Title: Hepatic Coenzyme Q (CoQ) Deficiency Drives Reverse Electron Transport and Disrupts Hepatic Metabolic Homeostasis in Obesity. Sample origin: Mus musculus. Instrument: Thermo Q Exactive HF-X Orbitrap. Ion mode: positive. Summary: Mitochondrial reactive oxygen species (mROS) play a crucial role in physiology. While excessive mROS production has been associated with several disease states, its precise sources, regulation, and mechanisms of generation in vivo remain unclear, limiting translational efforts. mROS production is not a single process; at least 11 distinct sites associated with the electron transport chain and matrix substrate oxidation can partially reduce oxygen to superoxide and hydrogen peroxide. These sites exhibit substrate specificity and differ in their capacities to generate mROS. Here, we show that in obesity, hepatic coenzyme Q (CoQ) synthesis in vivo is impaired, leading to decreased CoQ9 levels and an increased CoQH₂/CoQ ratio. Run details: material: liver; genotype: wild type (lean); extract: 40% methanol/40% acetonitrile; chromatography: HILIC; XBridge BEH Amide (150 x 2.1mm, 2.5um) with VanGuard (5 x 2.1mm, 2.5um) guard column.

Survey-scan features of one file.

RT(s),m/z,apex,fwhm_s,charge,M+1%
90,533.326,3.1e5,12,1,40
92,341.048,4.0e5,18,-,-
94,327.032,6.0e5,22,1,20
94,343.045,2.9e5,18,-,-
98,324.059,4.1e5,29,-,-
104,242.075,5.0e5,31,-,-
104,233.915,2.6e5,14,-,-
106,240.079,1.7e6,33,-,-
107,128.954,4.0e5,20,-,-
108,121.966,2.4e5,17,-,-
111,758.570,7.8e7,5,1,47
111,806.569,3.2e7,5,1,51
111,760.584,3.0e7,6,1,44
111,496.340,2.6e7,5,1,26
111,782.569,2.5e7,5,1,47
111,786.600,2.3e7,6,1,47
111,784.585,1.5e7,5,1,45
111,524.371,1.1e7,5,1,28
111,810.601,9.8e6,6,1,51
111,834.601,6.1e6,5,1,55
111,520.340,4.9e6,5,1,27
111,756.554,4.9e6,5,1,42
111,780.553,4.3e6,6,1,47
111,764.522,3.6e6,6,1,39
111,832.585,3.6e6,5,1,47
111,412.321,3.5e6,5,1,31
111,123.056,3.3e6,5,1,5
111,732.554,3.3e6,5,1,41
111,522.356,2.8e6,5,1,32
111,734.570,2.6e6,6,1,42
111,400.342,1.9e6,7,-,-
111,703.575,1.8e6,6,1,46
111,804.553,1.5e6,6,1,48
111,740.523,1.2e6,6,1,48
111,518.322,1.1e6,5,1,21
111,830.570,1.1e6,5,1,49
111,568.340,1.1e6,4,-,-
111,766.540,1.1e6,6,1,44
111,772.586,9.6e5,6,1,47
111,792.554,9.0e5,6,1,51
111,744.555,9.0e5,6,1,39
111,790.538,8.5e5,6,1,46
111,398.326,8.2e5,5,-,-
111,184.073,8.1e5,5,-,-
111,454.293,6.9e5,5,1,24
111,370.295,6.7e5,5,-,-
111,746.571,5.5e5,5,1,46
111,482.324,5.4e5,5,1,17
111,730.539,5.4e5,7,1,59
111,546.354,5.1e5,8,1,40
111,382.295,4.8e5,5,-,-
111,372.311,4.7e5,5,-,-
111,253.100,3.9e5,5,-,-
111,796.585,3.6e5,6,1,61
111,778.537,3.0e5,6,1,48
111,542.322,2.9e5,5,-,-
111,746.606,2.8e5,6,1,51
111,754.539,2.8e5,7,1,53
111,820.585,2.8e5,6,1,58
111,545.343,2.7e5,4,-,-
111,794.606,2.7e5,7,1,45
111,774.602,2.7e5,6,1,46
111,738.508,2.5e5,6,1,59
111,425.345,2.5e5,4,-,-
112,768.554,2.1e6,8,1,48
112,904.591,9.0e5,9,1,56
112,716.523,8.1e5,6,1,39
112,742.539,5.4e5,6,1,50
112,828.552,4.6e5,10,1,45
112,808.514,3.0e5,9,1,50
112,800.616,3.0e5,6,1,51
112,627.535,2.6e5,8,1,44
114,836.544,5.7e5,9,1,47
114,813.684,5.6e5,9,1,51
114,516.299,3.3e5,9,1,27
114,812.544,3.3e5,10,1,53
114,531.310,2.8e5,5,-,-
114,250.093,2.5e5,4,-,-
114,816.622,2.4e5,11,1,46
117,533.326,1.6e6,9,1,27
123,175.048,2.4e5,6,-,-
124,186.995,3.1e5,23,-,-
130,144.982,4.5e6,23,1,4
130,104.993,1.2e6,48,-,-
130,180.979,1.0e6,24,-,-
130,103.956,7.6e5,24,-,-
130,262.981,7.4e5,24,-,-
130,105.954,3.3e5,24,-,-
131,128.954,6.0e5,19,-,-
136,200.034,7.0e5,6,1,5
138,414.131,1.0e7,6,1,20
138,217.105,6.0e6,139,-,-
138,261.131,3.7e6,142,1,10
138,436.113,2.1e6,6,1,18
138,305.157,1.5e6,95,1,12
138,159.008,1.2e6,6,1,3
138,219.040,7.0e5,5,1,3
138,349.183,4.5e5,25,1,14
138,458.095,3.7e5,6,1,22
138,177.018,3.3e5,6,-,-
138,241.011,3.0e5,8,1,5
140,252.079,4.8e5,9,1,13
143,179.035,3.4e5,8,1,5
143,186.009,3.1e5,12,1,7
144,233.915,4.6e5,9,1,16
144,121.966,4.2e5,11,-,-
145,128.954,6.7e5,12,-,-
145,260.186,2.7e5,7,1,13
149,158.013,1.4e6,142,-,-
151,173.079,2.5e6,38,1,6
152,136.062,2.3e6,10,1,5
154,148.043,4.1e5,8,1,5
154,88.076,3.0e5,134,-,-
156,268.104,1.2e7,7,1,11
160,114.067,3.6e6,7,1,4
160,113.035,2.8e5,5,-,-
162,137.046,2.6e6,7,1,5
163,156.984,7.6e5,11,1,4
165,115.958,4.5e5,11,-,-
170,246.170,4.3e5,15,1,12
174,400.116,5.7e6,7,1,20
174,422.098,8.4e5,7,1,17
174,240.102,3.5e5,7,1,15
175,203.015,3.2e5,7,-,-
198,160.076,7.5e5,8,1,9
198,222.005,2.7e5,40,-,-
199,180.979,1.2e6,40,1,4
199,262.982,8.9e5,37,1,6
199,200.023,6.0e5,142,1,7
199,137.046,5.1e5,7,1,4
199,186.996,4.6e5,38,-,-
199,291.070,2.7e5,7,1,13
199,198.989,2.7e5,42,-,-
200,98.976,9.5e5,144,-,-
202,186.009,5.5e5,29,1,7
206,179.035,7.8e5,29,1,4
207,232.155,4.8e6,12,1,12
210,135.003,1.3e6,11,1,3
210,210.989,3.8e5,11,1,5
219,179.035,6.6e5,17,1,4
222,262.981,8.1e5,38,-,-
225,104.993,1.6e6,43,-,-
226,188.071,6.7e5,7,1,11
226,205.097,5.7e5,9,1,12
226,186.995,4.4e5,41,1,7
230,218.108,5.2e5,139,-,-
233,166.086,2.3e6,9,1,10
233,120.081,1.5e6,9,1,8
240,123.965,3.4e5,87,-,-
243,121.966,7.3e5,87,-,-
243,145.986,3.4e5,89,-,-
246,188.054,3.8e5,8,1,6
248,132.102,4.7e6,10,1,6
248,86.097,1.5e6,10,1,5
248,176.066,5.1e5,10,1,7
249,144.982,7.7e6,89,-,-
249,146.980,3.6e6,89,1,4
249,413.138,6.1e5,7,1,16
250,103.956,1.3e6,90,1,2
250,233.915,9.3e5,86,-,-
250,235.913,7.3e5,87,1,5
253,173.079,2.9e6,98,1,6
256,218.139,7.1e6,9,1,10
256,212.103,7.0e5,7,1,8
256,158.118,6.8e5,9,1,8
258,128.954,9.7e5,51,-,-
259,195.123,6.3e6,39,1,9
259,239.149,5.2e6,193,1,11
259,151.097,1.7e6,14,1,6
259,175.058,1.5e6,7,1,5
259,186.009,8.1e5,52,1,6
259,256.175,7.6e5,171,1,10
259,133.086,6.6e5,35,1,6
259,89.060,6.0e5,25,1,5
259,122.082,5.2e5,11,1,4
259,88.076,4.7e5,24,1,5
259,177.112,2.9e5,31,1,8
260,100.113,3.0e5,31,1,6
260,137.108,2.9e5,25,1,7
262,141.066,8.9e5,7,1,6
262,262.091,4.3e5,7,1,10
262,157.061,3.7e5,5,-,-
262,123.056,3.1e5,7,-,-
263,211.069,1.3e6,5,1,7
263,198.087,3.1e5,7,-,-
267,144.102,5.8e5,5,-,-
267,398.033,2.7e5,10,-,-
268,251.037,1.4e6,9,1,5
268,221.035,5.9e5,16,-,-
268,118.110,3.0e5,5,-,-
268,223.033,2.8e5,15,1,8
270,189.087,2.9e5,17,1,9
271,118.087,1.1e8,13,1,6
271,235.165,1.3e7,9,1,10
271,334.183,5.0e5,13,1,16
272,140.068,1.6e7,12,1,5
272,119.084,4.2e5,13,1,6
273,257.147,1.0e7,11,1,10
273,118.110,3.9e5,10,1,6
275,176.139,7.8e5,30,-,-
